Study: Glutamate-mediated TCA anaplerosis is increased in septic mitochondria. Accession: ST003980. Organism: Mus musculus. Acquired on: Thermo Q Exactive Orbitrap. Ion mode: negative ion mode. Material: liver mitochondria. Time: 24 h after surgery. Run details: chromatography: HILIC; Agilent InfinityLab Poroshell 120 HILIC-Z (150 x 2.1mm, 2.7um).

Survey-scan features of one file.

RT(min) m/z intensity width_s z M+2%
8.36 387.027 5.2e5 85 - -
8.37 305.024 1.2e6 99 - -
8.37 267.047 4.1e5 65 - -
8.37 261.030 3.0e5 58 - -
8.37 349.050 2.3e5 56 - -
8.39 127.015 2.3e6 18 - -
8.39 116.973 4.8e5 83 - -
8.39 160.999 2.4e5 43 - -
8.40 96.970 3.9e6 3 - -
8.40 157.012 4.8e5 123 - -
8.41 185.044 2.4e6 69 - -
8.41 85.030 3.3e5 206 - -
8.44 355.089 5.2e5 5 1 -
8.45 78.959 2.7e6 9 - -
8.45 267.097 1.4e6 6 1 -
8.45 349.100 3.9e5 6 - -
8.45 591.179 2.6e5 4 1 -
8.46 327.118 4.3e5 6 1 -
8.46 201.125 3.3e5 6 - -
8.46 317.113 5.3e5 7 1 -
8.46 201.039 2.6e5 52 - -
8.47 229.070 5.0e5 38 - -
8.47 119.035 4.1e5 9 - -
8.47 247.094 2.7e5 5 - -
8.48 327.047 1.4e6 4 1 -
8.48 409.051 2.7e5 4 - -
8.48 152.996 2.0e5 5 - -
8.51 278.115 6.3e5 7 1 -
8.53 291.990 4.2e5 93 - -
8.54 341.110 2.2e6 75 1 -
8.54 298.178 1.4e6 8 1 -
8.54 483.135 4.0e5 65 - -
8.54 119.035 3.9e5 5 - -
8.54 423.113 2.2e5 37 - -
8.55 127.015 2.2e6 18 - -
8.55 560.142 1.4e6 5 1 4
8.55 582.124 8.9e5 4 1 -
8.55 179.057 2.5e5 8 - -
8.56 390.103 3.9e5 4 1 -
8.57 308.100 2.2e6 5 1 -
8.57 174.114 1.4e6 8 1 -
8.57 279.567 9.8e5 5 2 -
8.58 282.959 8.6e5 9 - -
8.58 147.030 4.1e5 6 - -
8.58 129.020 3.9e5 7 - -
8.58 200.955 3.7e5 14 - -
8.59 198.918 1.6e6 2 - -
8.59 260.976 9.8e5 11 - -
8.59 191.020 4.6e5 11 - -
8.59 260.964 3.8e5 14 - -
8.59 276.941 3.6e5 12 - -
8.59 204.052 2.9e5 10 - -
8.60 159.103 2.3e6 115 - -
8.60 396.116 1.3e6 5 1 -
8.60 260.893 2.1e5 9 - -
8.60 194.938 2.0e5 11 - -
8.60 343.996 1.9e5 4 - -
8.61 176.936 2.8e6 2 - -
8.61 208.065 9.0e5 34 - -
8.61 357.105 3.6e5 5 - -
8.62 280.169 2.3e6 10 1 -
8.62 494.093 3.7e5 3 1 -
8.62 201.018 3.6e5 8 - -
8.62 276.938 2.2e5 8 - -
8.62 280.922 2.2e5 8 - -
8.62 292.916 2.1e5 6 - -
8.63 314.906 1.9e6 5 - -
8.63 220.083 1.2e6 4 1 -
8.63 376.137 1.2e6 5 1 -
8.63 412.883 9.0e5 5 - -
8.63 532.843 6.3e5 5 - -
8.63 254.960 5.5e5 11 - -
8.63 421.067 4.7e5 4 - -
8.63 502.038 4.1e5 3 - -
8.63 630.819 3.4e5 5 - -
8.63 296.164 3.3e5 11 1 -
8.64 176.936 4.4e6 3 - -
8.64 198.918 2.6e6 3 - -
8.64 336.888 1.4e6 6 - -
8.64 342.060 1.1e6 5 1 36
8.64 439.087 1.1e6 8 1 -
8.64 158.926 1.1e6 5 - -
8.64 292.924 1.0e6 4 - -
8.64 388.087 1.0e6 5 1 -
8.64 426.043 8.8e5 4 1 -
8.64 434.866 7.6e5 6 - -
8.64 174.947 5.3e5 7 - -
8.64 238.911 5.3e5 8 - -
8.64 524.020 4.4e5 5 - -
8.64 652.801 3.4e5 5 - -
8.64 318.877 3.1e5 6 - -
8.64 510.861 2.8e5 5 - -
8.64 80.963 2.6e5 6 - -
8.64 621.997 2.3e5 4 - -
8.64 258.927 2.3e5 5 - -
8.64 274.905 2.0e5 6 - -
8.65 103.040 5.1e6 4 - -
8.65 298.932 6.9e5 9 - -
8.65 259.023 5.8e5 10 - -
8.65 99.009 3.6e5 3 - -
